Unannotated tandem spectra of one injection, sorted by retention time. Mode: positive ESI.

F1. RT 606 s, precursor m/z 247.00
{"mz_values": [71.072,89.075,107.086,202.872,203.214,229.144,229.185,229.235,247.003], "intensity_values": [155,137,110,110,276,503,264,999,122]}

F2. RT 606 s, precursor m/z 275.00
{"mz_values": [55.051,69.073,91.051,97.103,125.085,125.100,135.080,144.043,171.093,200.857,201.081,257.144], "intensity_values": [170,63,146,151,256,256,355,275,999,108,108,490]}

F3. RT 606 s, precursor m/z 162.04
{"mz_values": [70.067,73.028,116.075,144.040], "intensity_values": [104,999,594,27]}

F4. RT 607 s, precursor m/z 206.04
{"mz_values": [72.940,73.028,160.076], "intensity_values": [169,169,999]}

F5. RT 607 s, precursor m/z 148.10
{"mz_values": [62.935], "intensity_values": [999]}

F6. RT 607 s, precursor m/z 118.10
{"mz_values": [55.936,58.065,59.074,59.930,71.929,72.937,76.929,76.936,89.939], "intensity_values": [194,999,212,27,259,839,47,26,213]}

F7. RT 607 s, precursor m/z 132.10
{"mz_values": [55.934,62.928,71.930,72.924,72.934,72.939,73.935,86.055,89.939,90.904,90.934,90.942], "intensity_values": [225,586,256,86,584,440,372,140,751,999,144,144]}

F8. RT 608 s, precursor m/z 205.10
{"mz_values": [118.065,130.927,130.936,149.018], "intensity_values": [999,701,701,249]}

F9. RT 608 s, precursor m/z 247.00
{"mz_values": [69.071,79.058,88.075,107.086,135.079,171.096,201.085,229.144,229.230], "intensity_values": [112,120,95,70,118,133,144,999,102]}

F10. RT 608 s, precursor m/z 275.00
{"mz_values": [69.070,129.090,229.135,233.836], "intensity_values": [183,999,998,336]}

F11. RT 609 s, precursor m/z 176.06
{"mz_values": [55.934], "intensity_values": [999]}

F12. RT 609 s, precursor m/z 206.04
{"mz_values": [77.039], "intensity_values": [999]}

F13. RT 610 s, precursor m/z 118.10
{"mz_values": [55.935,56.048,56.940,58.066,59.071,59.928,71.929,72.937,76.930,89.938,91.051], "intensity_values": [288,24,70,999,222,55,320,874,39,188,21]}

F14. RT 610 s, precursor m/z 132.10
{"mz_values": [55.936,61.930,62.928,71.930,72.928,72.936,73.937,88.013,89.938,90.902,90.941,102.957,103.952,103.962,113.959,114.964], "intensity_values": [148,125,509,742,325,685,654,112,413,999,548,80,81,121,599,85]}

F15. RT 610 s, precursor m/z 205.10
{"mz_values": [91.059,133.910,146.061,159.116], "intensity_values": [824,999,522,544]}

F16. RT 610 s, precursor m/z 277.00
{"mz_values": [199.891], "intensity_values": [999]}

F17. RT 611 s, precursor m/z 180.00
{"mz_values": [120.951], "intensity_values": [999]}

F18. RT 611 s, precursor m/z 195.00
{"mz_values": [77.038,79.055,103.052,105.069,121.042,125.037,149.065,153.126,163.074], "intensity_values": [329,999,190,960,206,419,686,464,957]}

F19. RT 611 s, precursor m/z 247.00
{"mz_values": [88.074,97.102,119.089,135.114,171.090,171.107,229.134,229.148], "intensity_values": [229,48,160,85,192,192,562,999]}

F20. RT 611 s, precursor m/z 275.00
{"mz_values": [95.080,99.958,131.085,152.080,257.102,257.164], "intensity_values": [592,405,696,999,325,649]}

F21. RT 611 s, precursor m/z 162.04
{"mz_values": [55.933,70.063,73.029,84.963,88.073,91.056,98.966,116.062,116.072,134.073], "intensity_values": [25,124,999,61,62,63,131,36,133,38]}

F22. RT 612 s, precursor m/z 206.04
{"mz_values": [206.102,206.131], "intensity_values": [666,999]}

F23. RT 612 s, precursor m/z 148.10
{"mz_values": [61.929], "intensity_values": [999]}

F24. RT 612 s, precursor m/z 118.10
{"mz_values": [55.935,56.939,58.065,59.072,59.928,71.929,72.936,89.939], "intensity_values": [321,22,912,244,54,466,999,229]}

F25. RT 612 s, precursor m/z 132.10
{"mz_values": [55.937,62.930,62.981,71.929,72.934,73.938,89.941,90.905,90.941,103.955,113.958,114.054,117.060], "intensity_values": [451,293,38,123,577,799,481,999,345,295,258,52,105]}

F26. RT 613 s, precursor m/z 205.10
{"mz_values": [118.063,149.021,187.073], "intensity_values": [222,999,280]}

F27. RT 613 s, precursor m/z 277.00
{"mz_values": [127.871], "intensity_values": [999]}

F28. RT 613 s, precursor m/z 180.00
{"mz_values": [55.054,81.063,163.148], "intensity_values": [696,422,999]}

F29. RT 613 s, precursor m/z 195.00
{"mz_values": [57.072,77.037,91.057,93.071,95.052,125.037,135.080,135.115,139.065,163.074,167.067], "intensity_values": [161,62,271,823,69,318,165,248,252,999,552]}

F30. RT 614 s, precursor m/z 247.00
{"mz_values": [55.017,83.085,124.089,143.082,145.100,159.116,171.102,201.126,227.181,229.147,229.183], "intensity_values": [27,100,204,44,88,46,192,52,221,999,111]}

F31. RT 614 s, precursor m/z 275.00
{"mz_values": [127.050,187.072,226.181], "intensity_values": [749,606,999]}

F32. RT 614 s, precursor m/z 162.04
{"mz_values": [55.933,70.061,70.069,72.045,73.027,98.961,116.052,116.069,144.070,147.078], "intensity_values": [41,194,46,23,999,27,88,579,98,33]}

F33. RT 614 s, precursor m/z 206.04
{"mz_values": [73.026], "intensity_values": [999]}

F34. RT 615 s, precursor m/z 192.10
{"mz_values": [122.023], "intensity_values": [999]}

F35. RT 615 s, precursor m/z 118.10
{"mz_values": [55.934,56.940,56.948,58.065,59.073,59.931,71.930,72.936,76.935,89.942,100.937], "intensity_values": [288,34,31,999,170,31,318,858,73,112,41]}

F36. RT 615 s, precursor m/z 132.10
{"mz_values": [55.936,62.929,62.981,71.929,72.937,73.937,89.937,90.901,90.938,103.958], "intensity_values": [218,847,92,395,999,556,221,560,583,623]}

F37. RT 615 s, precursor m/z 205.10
{"mz_values": [77.037,130.923,149.023,205.101], "intensity_values": [111,435,232,999]}

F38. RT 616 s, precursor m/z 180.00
{"mz_values": [81.067,120.956], "intensity_values": [409,999]}

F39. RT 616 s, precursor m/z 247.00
{"mz_values": [55.057,69.070,91.053,97.098,115.054,125.057,125.098,131.087,133.100,143.069,159.075,159.120,163.073,171.100,171.113,177.053,201.129,229.145], "intensity_values": [97,163,125,86,47,146,184,50,75,156,82,82,111,228,57,174,231,999]}

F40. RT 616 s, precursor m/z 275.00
{"mz_values": [185.956,233.866], "intensity_values": [999,560]}

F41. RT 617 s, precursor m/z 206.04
{"mz_values": [206.123], "intensity_values": [999]}

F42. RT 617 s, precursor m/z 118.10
{"mz_values": [55.934,56.943,58.065,59.073,59.930,71.930,72.937,76.925,89.939,100.946,100.956], "intensity_values": [246,43,975,297,52,522,999,30,233,34,23]}

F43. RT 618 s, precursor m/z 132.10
{"mz_values": [55.933,62.928,62.945,71.927,72.936,73.933,73.940,89.938,90.901,90.943,103.952], "intensity_values": [323,419,76,203,925,82,82,409,999,183,147]}

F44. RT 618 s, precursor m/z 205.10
{"mz_values": [91.061,130.927,146.061,149.019], "intensity_values": [436,999,138,697]}

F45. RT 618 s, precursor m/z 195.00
{"mz_values": [91.053,95.054,119.083,121.027,121.061,121.076,149.130,163.079,165.064,167.074], "intensity_values": [75,153,341,517,258,172,478,999,402,202]}

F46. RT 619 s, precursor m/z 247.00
{"mz_values": [91.053,97.107,105.069,124.088,125.067,126.969,145.095,159.042,171.097,171.108,176.093,187.107,201.121,229.119,229.130,229.139,229.150], "intensity_values": [129,89,299,150,100,152,54,85,59,235,60,184,127,340,476,136,999]}

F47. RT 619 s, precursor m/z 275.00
{"mz_values": [275.099,275.119,275.129,275.147,275.162,275.203], "intensity_values": [204,999,510,204,442,612]}

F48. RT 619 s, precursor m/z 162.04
{"mz_values": [57.939,65.037,70.067,73.028,82.013,99.970,116.068,134.067], "intensity_values": [32,67,130,999,75,62,539,120]}

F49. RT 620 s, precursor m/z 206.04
{"mz_values": [73.030], "intensity_values": [999]}

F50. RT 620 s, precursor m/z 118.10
{"mz_values": [55.934,58.065,59.073,59.930,71.928,72.082,72.937,76.930,89.940], "intensity_values": [214,999,357,108,281,55,965,115,371]}

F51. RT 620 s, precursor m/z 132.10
{"mz_values": [55.935,62.930,62.979,71.929,72.936,73.938,89.937,90.903,90.941,90.979,103.954,113.956], "intensity_values": [285,572,130,138,999,210,317,314,208,208,804,290]}

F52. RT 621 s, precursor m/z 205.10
{"mz_values": [91.054,115.057,163.114], "intensity_values": [543,153,999]}

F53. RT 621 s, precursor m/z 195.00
{"mz_values": [55.053,76.024,77.038,95.047,107.046,112.014,114.001,121.071,142.008,163.074,177.096,177.129], "intensity_values": [367,287,506,361,256,261,616,181,147,999,219,329]}

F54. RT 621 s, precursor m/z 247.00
{"mz_values": [97.101,121.069,158.053,171.101,229.142], "intensity_values": [64,36,123,214,999]}

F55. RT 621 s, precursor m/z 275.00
{"mz_values": [137.088,199.132,229.107,257.157], "intensity_values": [276,999,596,126]}

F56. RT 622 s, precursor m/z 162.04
{"mz_values": [57.938,58.944,70.063,73.028,116.070,116.085,146.095], "intensity_values": [64,48,26,999,415,68,76]}

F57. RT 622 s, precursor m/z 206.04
{"mz_values": [73.026,73.032,160.107], "intensity_values": [450,225,999]}

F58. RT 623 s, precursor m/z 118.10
{"mz_values": [55.934,56.943,58.064,59.072,59.931,61.928,71.929,72.936,76.932,89.940], "intensity_values": [180,55,999,303,28,28,286,744,53,179]}

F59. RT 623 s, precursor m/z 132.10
{"mz_values": [55.934,56.935,62.930,62.986,71.931,72.932,73.937,90.903,90.943,102.965], "intensity_values": [269,90,287,142,411,999,651,953,285,121]}

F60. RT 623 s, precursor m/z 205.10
{"mz_values": [149.019], "intensity_values": [999]}

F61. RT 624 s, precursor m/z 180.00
{"mz_values": [180.103,180.140], "intensity_values": [500,999]}

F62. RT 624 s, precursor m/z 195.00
{"mz_values": [89.054,91.052,93.074,114.000,149.058,163.076], "intensity_values": [185,187,377,835,239,999]}

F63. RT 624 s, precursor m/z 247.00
{"mz_values": [55.053,125.097,187.139,229.143], "intensity_values": [79,159,97,999]}

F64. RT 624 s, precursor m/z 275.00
{"mz_values": [275.124,275.137,275.193], "intensity_values": [999,257,103]}

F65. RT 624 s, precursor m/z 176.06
{"mz_values": [146.099], "intensity_values": [999]}

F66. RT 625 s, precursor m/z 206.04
{"mz_values": [73.029], "intensity_values": [999]}

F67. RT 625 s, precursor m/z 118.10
{"mz_values": [55.934,56.053,56.943,58.065,59.072,71.931,72.937,76.929,89.940,100.943], "intensity_values": [258,47,59,999,204,216,746,92,199,42]}

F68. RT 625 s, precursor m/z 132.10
{"mz_values": [55.937,62.929,71.928,72.934,73.934,87.950,89.942,90.904,90.936,90.944,113.957], "intensity_values": [218,602,413,898,446,122,677,999,93,186,277]}

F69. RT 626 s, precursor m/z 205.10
{"mz_values": [91.053,121.027,130.924,148.936,149.021,159.081], "intensity_values": [104,480,624,133,999,275]}

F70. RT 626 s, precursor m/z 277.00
{"mz_values": [60.081,75.024,110.998,133.101,174.961,191.989], "intensity_values": [139,70,758,41,999,500]}

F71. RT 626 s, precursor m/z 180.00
{"mz_values": [120.952], "intensity_values": [999]}

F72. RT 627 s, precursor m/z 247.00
{"mz_values": [83.092,97.102,125.095,145.106,159.102,229.097,229.145], "intensity_values": [31,76,115,41,184,26,999]}

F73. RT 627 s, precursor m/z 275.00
{"mz_values": [81.068,97.101,125.097,145.103,171.097,257.161], "intensity_values": [210,153,174,188,204,999]}

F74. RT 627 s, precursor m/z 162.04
{"mz_values": [70.067,73.029,88.076,116.070,131.072], "intensity_values": [299,999,44,361,81]}

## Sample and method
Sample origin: Mus musculus
Mass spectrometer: ABI Sciex 5600 TripleTOF
Material: serum
Treatment: none (chow diet)
Genotype: Ahr heterozygous (Ahr+/-)
Sample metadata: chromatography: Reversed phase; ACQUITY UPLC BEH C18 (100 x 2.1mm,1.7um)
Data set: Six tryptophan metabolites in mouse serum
